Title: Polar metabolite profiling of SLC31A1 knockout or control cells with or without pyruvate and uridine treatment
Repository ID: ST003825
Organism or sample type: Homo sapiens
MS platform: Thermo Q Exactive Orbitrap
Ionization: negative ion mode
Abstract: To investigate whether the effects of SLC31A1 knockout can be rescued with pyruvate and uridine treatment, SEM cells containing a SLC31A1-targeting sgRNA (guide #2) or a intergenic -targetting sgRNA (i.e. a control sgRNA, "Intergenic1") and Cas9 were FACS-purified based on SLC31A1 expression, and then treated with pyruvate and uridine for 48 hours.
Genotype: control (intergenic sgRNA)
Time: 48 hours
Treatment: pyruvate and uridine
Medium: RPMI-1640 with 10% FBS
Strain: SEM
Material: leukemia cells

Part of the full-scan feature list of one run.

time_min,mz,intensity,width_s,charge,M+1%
9.38,426.956,1.0e6,17,1,17
9.38,335.043,4.3e5,5,-,-
9.38,273.025,2.3e5,12,-,-
9.38,451.091,1.5e5,10,-,-
9.38,334.048,1.2e5,6,-,-
9.39,102.056,9.2e5,12,-,-
9.39,74.025,6.9e5,16,-,-
9.39,175.002,3.9e5,10,-,-
9.39,344.061,3.6e5,7,-,-
9.39,168.028,3.2e5,10,-,-
9.39,259.046,3.0e5,29,-,-
9.39,227.961,2.1e5,22,-,-
9.39,177.004,1.7e5,10,-,-
9.39,535.027,1.6e5,19,1,16
9.39,199.171,1.6e5,13,-,-
9.39,322.079,1.3e5,7,-,-
9.39,226.036,1.2e5,4,-,-
9.39,154.994,8.9e4,10,-,-
9.39,242.176,8.3e4,10,-,-
9.41,571.000,7.8e4,4,-,-
9.41,152.060,8.3e5,12,-,-
9.41,175.089,7.2e5,7,-,-
9.41,175.050,3.4e5,13,-,-
9.41,203.020,2.7e5,22,-,-
9.41,390.081,2.2e5,10,-,-
9.41,201.982,2.1e5,123,-,-
9.41,211.002,2.1e5,10,-,-
9.41,159.030,2.0e5,10,-,-
9.41,151.051,1.9e5,21,-,-
9.41,136.994,1.6e5,6,-,-
9.41,120.999,1.2e5,15,-,-
9.41,108.042,1.1e5,10,-,-
9.41,115.040,1.0e5,24,-,-
9.41,315.082,9.1e4,6,-,-
9.41,563.108,7.8e4,6,-,-
9.44,218.031,6.8e5,25,-,-
9.44,261.073,3.4e5,10,-,-
9.44,229.036,3.1e5,9,-,-
9.44,147.043,2.2e5,10,-,-
9.44,350.073,1.4e5,9,-,-
9.44,161.036,1.3e5,9,-,-
9.44,112.004,1.1e5,16,-,-
9.44,365.085,1.1e5,4,-,-
9.44,231.062,8.0e4,4,-,-
9.44,294.084,7.9e4,9,-,-
9.44,690.175,7.6e4,7,-,-
9.46,534.123,5.0e5,7,-,-
9.46,123.999,1.4e6,31,-,-
9.46,214.049,1.3e6,12,-,-
9.46,130.051,4.2e5,13,-,-
9.46,174.960,4.0e5,7,-,-
9.46,114.020,2.8e5,13,-,-
9.46,377.073,2.6e5,29,-,-
9.46,401.016,2.5e5,13,-,-
9.46,193.008,2.1e5,75,-,-
9.46,118.030,1.5e5,76,-,-
9.46,185.987,1.3e5,36,-,-
9.46,467.085,1.0e5,5,-,-
9.46,505.143,1.0e5,7,-,-
9.46,164.035,9.5e4,9,-,-
9.46,112.999,9.5e4,18,-,-
9.46,241.035,9.1e4,6,-,-
9.46,409.009,8.2e4,6,-,-
9.46,273.006,8.1e4,3,-,-
9.46,162.041,7.8e4,12,-,-
9.46,401.074,7.2e4,3,-,-
9.46,402.049,7.0e4,3,-,-
9.46,255.015,7.0e4,13,-,-
9.46,225.052,6.9e4,4,-,-
9.48,358.092,1.9e5,7,-,-
9.49,201.040,3.8e5,27,-,-
9.49,100.040,3.2e5,269,-,-
9.49,161.046,1.5e5,10,-,-
9.49,129.030,1.5e5,12,-,-
9.49,181.014,1.4e5,9,-,-
9.49,279.072,1.3e5,16,-,-
9.49,535.127,1.0e5,10,-,-
9.49,156.030,8.9e4,12,-,-
9.49,375.057,8.9e4,9,-,-
9.49,231.015,7.8e4,4,-,-
9.51,132.030,1.3e6,6,-,-
9.51,197.977,2.2e5,7,-,-
9.51,154.028,2.1e5,18,-,-
9.51,329.112,2.1e5,8,-,-
9.51,171.030,1.9e5,45,-,-
9.51,142.015,1.6e5,66,-,-
9.51,229.959,1.3e5,6,-,-
9.51,228.064,1.2e5,13,-,-
9.51,345.047,1.1e5,12,-,-
9.51,113.036,9.9e4,22,-,-
9.51,153.946,9.5e4,10,-,-
9.51,211.025,7.0e4,6,-,-
9.54,550.117,4.5e5,10,1,22
9.54,205.035,2.9e5,18,-,-
9.54,242.080,2.1e5,15,-,-
9.54,477.069,2.1e5,42,-,-
9.54,175.038,1.8e5,6,-,-
9.54,733.187,1.6e5,9,-,-
9.54,283.067,1.4e5,12,-,-
9.54,280.036,1.4e5,9,-,-
9.54,220.033,1.4e5,12,-,-
9.54,185.969,1.3e5,13,-,-
9.54,156.001,1.3e5,28,-,-
9.54,152.035,1.1e5,7,-,-
9.54,191.011,9.9e4,6,-,-
9.54,94.030,8.4e4,16,-,-
9.56,78.959,7.8e5,13,-,-
9.56,686.125,6.5e5,10,-,-
9.56,374.086,6.3e5,12,1,15
9.56,113.024,5.9e5,25,-,-
9.56,218.036,5.1e5,10,-,-
9.56,122.985,4.3e5,12,-,-
9.56,152.012,3.1e5,12,-,-
9.56,118.051,2.0e5,13,-,-
9.56,95.962,1.8e5,15,-,-
9.56,225.065,1.8e5,11,-,-
9.56,432.081,1.6e5,19,-,-
9.56,118.998,1.5e5,10,-,-
9.56,862.159,1.2e5,9,-,-
9.56,145.051,1.1e5,25,-,-
9.56,171.067,9.2e4,10,-,-
9.56,297.083,7.4e4,12,-,-
9.58,502.994,7.2e4,13,-,-
9.59,132.030,1.5e6,7,-,-
9.59,307.065,7.9e5,12,1,9
9.59,137.041,7.0e5,12,-,-
9.59,331.049,1.9e5,13,-,-
9.59,197.994,1.5e5,16,-,-
9.59,160.062,8.3e4,7,-,-
9.59,280.983,6.9e4,7,-,-
9.61,433.081,2.3e5,13,1,20
9.61,687.128,2.0e5,12,1,52
9.61,226.084,7.4e4,10,-,-
9.61,319.031,9.6e5,15,1,14
9.61,251.024,4.2e5,9,2,21
9.61,393.068,2.3e5,24,-,-
9.61,197.978,2.0e5,28,-,-
9.61,154.002,2.0e5,21,-,-
9.61,300.050,1.7e5,12,-,-
9.61,476.071,1.4e5,18,-,-
9.61,246.062,1.2e5,15,-,-
9.61,525.037,1.1e5,15,1,22
9.61,179.046,1.0e5,9,-,-
9.61,197.057,9.4e4,6,-,-
9.61,153.946,9.4e4,30,-,-
9.61,131.083,9.1e4,6,-,-
9.61,250.065,7.2e4,4,-,-
9.63,247.094,1.5e5,15,-,-
9.64,175.019,2.7e5,7,-,-
9.64,154.003,2.0e5,24,-,-
9.64,213.002,1.3e5,15,-,-
9.64,129.056,9.9e4,13,-,-
9.64,568.130,9.0e4,25,-,-
9.64,457.056,7.9e4,22,-,-
9.64,156.996,7.9e4,12,-,-
9.64,330.051,7.1e4,10,-,-
9.66,431.077,6.3e5,19,-,-
9.66,291.084,5.9e5,12,1,12
9.66,475.067,5.4e5,15,-,-
9.66,249.062,4.5e5,22,-,-
9.66,149.046,1.7e5,30,-,-
9.66,154.994,1.0e5,19,-,-
9.66,154.047,9.5e4,10,-,-
9.66,184.038,8.6e4,7,-,-
9.66,193.062,8.1e4,12,-,-
9.66,439.110,7.9e4,22,-,-
9.66,286.050,7.5e4,12,-,-
9.69,267.072,5.4e5,20,-,-
9.69,136.040,2.8e5,113,-,-
9.69,98.025,2.7e5,85,-,-
9.69,487.094,1.8e5,15,-,-
9.69,469.084,1.3e5,13,-,-
9.69,405.086,1.2e5,13,-,-
9.69,146.025,1.1e5,19,-,-
9.69,155.035,1.0e5,24,-,-
9.69,397.099,8.4e4,12,-,-
9.69,179.056,8.3e4,6,-,-
9.69,300.036,7.9e4,15,-,-
9.69,394.071,7.4e4,16,-,-
9.71,193.035,1.1e6,16,-,-
9.71,171.007,1.1e6,12,-,-
9.71,71.014,6.6e5,6,-,-
9.71,359.062,3.6e5,19,1,24
9.71,274.057,3.3e5,17,-,-
9.71,221.030,2.9e5,12,-,-
9.71,566.114,2.9e5,19,1,26
9.71,495.080,2.0e5,25,-,-
9.71,337.077,2.0e5,11,-,-
9.71,353.073,1.9e5,11,-,-
9.71,405.029,1.2e5,22,-,-
9.71,390.103,1.1e5,4,-,-
9.71,116.983,1.1e5,10,-,-
9.71,329.052,9.3e4,24,-,-
9.71,336.105,8.5e4,13,-,-
9.71,411.079,8.5e4,7,-,-
9.71,421.043,8.4e4,9,-,-
9.71,152.035,8.4e4,6,-,-
9.71,361.040,8.2e4,21,-,-
9.71,149.024,7.6e4,6,-,-
9.71,429.089,7.6e4,9,-,-
9.71,294.994,7.3e4,6,-,-
9.71,494.083,7.1e4,22,-,-
9.71,266.060,6.9e4,18,-,-
9.73,395.084,3.2e5,15,1,9
9.73,382.081,7.3e4,18,-,-
9.74,219.051,6.7e5,13,-,-
9.74,363.037,3.5e5,18,1,6
9.74,191.010,2.2e5,13,-,-
9.74,529.085,1.8e5,17,-,-
9.74,248.078,1.4e5,9,-,-
9.74,365.084,1.1e5,17,-,-
9.74,355.052,1.1e5,7,-,-
9.74,166.054,9.6e4,12,-,-
9.74,125.995,9.5e4,15,-,-
9.74,433.062,9.1e4,9,-,-
9.74,229.012,8.5e4,10,-,-
9.74,301.068,7.5e4,12,-,-
9.76,275.041,1.4e6,25,-,-
9.76,584.124,2.8e5,13,1,28
9.76,439.053,8.4e4,12,-,-
9.76,236.998,8.2e4,30,-,-
9.76,129.056,7.8e4,6,-,-
9.79,217.035,4.1e5,18,-,-
9.79,96.009,1.8e5,75,-,-
9.79,129.024,1.7e5,7,-,-
9.79,147.077,1.1e5,7,-,-
9.79,115.076,1.1e5,30,-,-
9.79,930.089,1.0e5,7,-,-
9.79,343.030,9.3e4,18,-,-
9.79,129.058,8.5e4,6,-,-
9.79,268.076,7.1e4,7,-,-
9.80,602.135,1.1e5,18,-,-
9.81,175.017,2.6e5,6,-,-
9.81,276.044,2.2e5,19,-,-
9.81,129.014,2.1e5,15,-,-
9.81,207.051,1.9e5,25,-,-
9.81,441.049,1.6e5,15,-,-
9.81,353.054,1.5e5,11,-,-
9.81,466.002,1.4e5,15,-,-
9.81,523.073,1.3e5,19,-,-
9.81,276.073,1.2e5,15,-,-
9.81,150.002,1.1e5,7,-,-
9.81,350.976,1.1e5,6,-,-
9.81,504.008,9.3e4,10,-,-
9.81,168.012,8.5e4,7,-,-
9.81,448.005,8.5e4,10,-,-
9.81,290.100,7.5e4,24,-,-
9.81,467.085,7.4e4,4,-,-
9.81,377.053,7.1e4,12,-,-
9.83,290.968,2.9e5,11,-,-
9.83,381.049,6.2e5,6,-,-
9.83,134.047,6.2e5,16,-,-
9.83,78.959,4.4e5,21,-,-
9.83,189.052,3.7e5,30,-,-
9.83,152.981,3.5e5,21,-,-
9.83,138.986,2.5e5,6,-,-
9.83,423.039,2.2e5,15,-,-
9.83,197.996,1.9e5,25,-,-
9.83,200.998,1.8e5,150,-,-
9.83,586.992,1.7e5,4,-,-
9.83,308.981,1.6e5,3,-,-
9.83,189.041,1.5e5,31,-,-
9.83,161.036,1.4e5,80,-,-
9.83,276.987,1.3e5,4,-,-
9.83,249.025,1.3e5,15,-,-
9.83,158.925,1.3e5,10,-,-
9.83,380.051,1.2e5,14,-,-
9.83,609.086,1.2e5,16,-,-
9.83,142.051,9.9e4,7,-,-
9.83,260.992,9.7e4,4,-,-
9.83,511.074,9.3e4,27,-,-
9.83,362.993,8.9e4,4,-,-
9.83,513.091,8.8e4,15,-,-
9.83,124.994,7.7e4,7,-,-
9.85,346.056,1.1e6,15,-,-
9.85,443.014,3.5e5,13,1,20
9.85,365.054,3.2e5,10,-,-
9.85,658.037,7.4e4,13,-,-
9.86,245.971,1.0e6,12,1,7
9.86,390.037,6.1e5,16,-,-
9.86,228.051,4.7e5,13,-,-
9.86,853.059,3.5e5,12,1,31
9.86,425.004,3.3e5,10,-,-
9.86,347.043,2.7e5,6,-,-
9.86,447.991,2.3e5,16,1,29
9.86,78.957,2.0e5,16,-,-
9.86,481.039,1.7e5,10,1,29
9.86,461.025,1.4e5,9,-,-
9.86,331.031,1.3e5,15,-,-
9.86,640.032,1.3e5,12,1,22
9.86,368.009,1.3e5,16,-,-
9.86,313.044,1.0e5,9,-,-
9.86,154.981,1.0e5,10,-,-
9.86,120.999,9.9e4,18,-,-
9.86,423.115,9.8e4,31,-,-
9.86,379.966,9.8e4,4,-,-
9.86,345.083,9.1e4,10,-,-
9.86,446.075,8.6e4,12,-,-
9.86,185.112,8.4e4,7,-,-
9.86,381.543,7.3e4,12,-,-
9.86,510.077,7.2e4,15,-,-
9.86,203.020,6.9e4,6,-,-
9.88,350.036,1.2e5,14,-,-
9.88,130.999,4.3e5,21,-,-
9.88,73.029,3.5e5,27,-,-
9.88,177.040,3.2e5,15,-,-
9.88,515.055,2.3e5,9,-,-
9.88,533.065,1.9e5,9,-,-
9.88,347.061,1.6e5,13,1,9
9.88,147.078,1.2e5,10,-,-
9.88,152.035,1.1e5,13,-,-
9.88,86.033,7.3e4,6,-,-
9.91,193.024,6.0e5,21,-,-
9.91,76.970,4.8e5,112,-,-
9.91,318.095,2.3e5,11,1,22
9.91,197.995,1.9e5,35,-,-
9.91,208.046,1.5e5,19,-,-
9.91,174.013,1.0e5,24,-,-
9.91,454.572,9.8e4,6,-,-
9.91,541.084,9.2e4,12,-,-
9.91,112.004,8.2e4,15,-,-
9.91,505.105,6.9e4,4,-,-
9.93,578.960,2.5e5,22,-,-
9.93,559.097,1.4e5,7,1,16
9.93,395.027,1.2e5,12,-,-
9.93,320.063,5.3e5,33,1,19
9.93,112.012,4.2e5,24,-,-
9.93,217.016,2.3e5,18,-,-
9.93,230.067,1.3e5,10,-,-
9.93,334.047,1.2e5,28,-,-
9.93,129.059,9.7e4,9,-,-
9.93,191.092,9.2e4,10,-,-
9.93,465.068,8.8e4,9,-,-
9.93,512.089,8.3e4,18,-,-
9.93,363.070,7.7e4,6,-,-
9.93,397.044,7.6e4,12,-,-
9.96,197.977,1.6e5,9,-,-
9.96,102.020,9.7e4,10,-,-
9.96,166.054,9.6e4,10,-,-
9.96,362.041,8.9e4,22,-,-
9.96,253.050,7.7e4,7,-,-
9.96,146.983,7.5e4,6,-,-
9.96,292.087,7.5e4,4,-,-
9.96,315.036,7.4e4,18,-,-
9.98,440.998,2.3e5,9,1,24
9.98,202.072,1.7e5,18,-,-
9.98,153.019,1.2e5,56,-,-
9.98,422.989,7.2e4,6,-,-
10.00,377.035,9.6e4,9,-,-
10.00,459.008,7.2e4,9,-,-
10.01,424.043,8.0e5,10,-,-
10.01,406.032,7.5e5,9,-,-
10.01,399.042,6.3e5,14,1,13
10.01,417.053,5.6e5,12,-,-
10.01,118.998,2.6e5,12,-,-
10.01,421.024,1.5e5,14,-,-
10.01,479.085,1.4e5,26,-,-
10.01,613.144,1.3e5,12,-,-
10.01,755.081,1.3e5,9,-,-
10.01,294.083,1.2e5,31,-,-
10.01,124.040,8.7e4,21,-,-
10.01,193.062,8.5e4,6,-,-
10.01,233.011,8.5e4,12,-,-
10.01,582.109,7.2e4,12,-,-
10.03,456.993,1.3e5,15,-,-
10.03,531.051,1.1e5,12,1,19
10.03,438.982,1.7e5,12,1,20
10.03,189.021,1.2e5,24,-,-
10.03,656.027,1.1e5,17,1,20
10.03,140.035,7.9e4,29,-,-
10.03,242.031,7.4e4,18,-,-
10.03,836.086,7.3e4,9,-,-
10.06,416.040,6.3e5,11,1,20
10.06,146.018,5.2e5,20,-,-
10.06,634.047,3.6e5,14,1,20
10.06,549.094,1.2e5,14,-,-
10.06,418.056,8.5e4,12,-,-
10.06,223.025,8.3e4,12,-,-
10.08,228.997,4.5e5,17,-,-
10.08,342.076,3.7e5,27,1,36
10.08,263.089,1.6e5,15,-,-
10.08,452.993,8.7e4,12,-,-
10.08,118.051,7.7e4,14,-,-
10.08,144.030,7.3e4,12,-,-
10.08,208.986,7.0e4,12,-,-
10.10,422.027,1.3e6,11,-,-
10.10,437.019,6.1e5,12,1,17
10.11,201.004,8.1e5,21,-,-
10.11,598.104,1.6e5,9,-,-
10.11,151.051,1.3e5,44,-,-
10.11,163.031,1.2e5,14,-,-
10.11,207.051,1.0e5,12,-,-
10.11,310.989,8.7e4,15,-,-
10.11,138.986,8.7e4,17,-,-
10.11,241.035,7.7e4,39,-,-
10.11,289.069,7.5e4,8,-,-
10.11,291.008,7.1e4,5,-,-
10.13,163.018,1.6e5,12,-,-
10.13,207.004,1.6e5,15,-,-
10.13,112.004,1.2e5,27,-,-
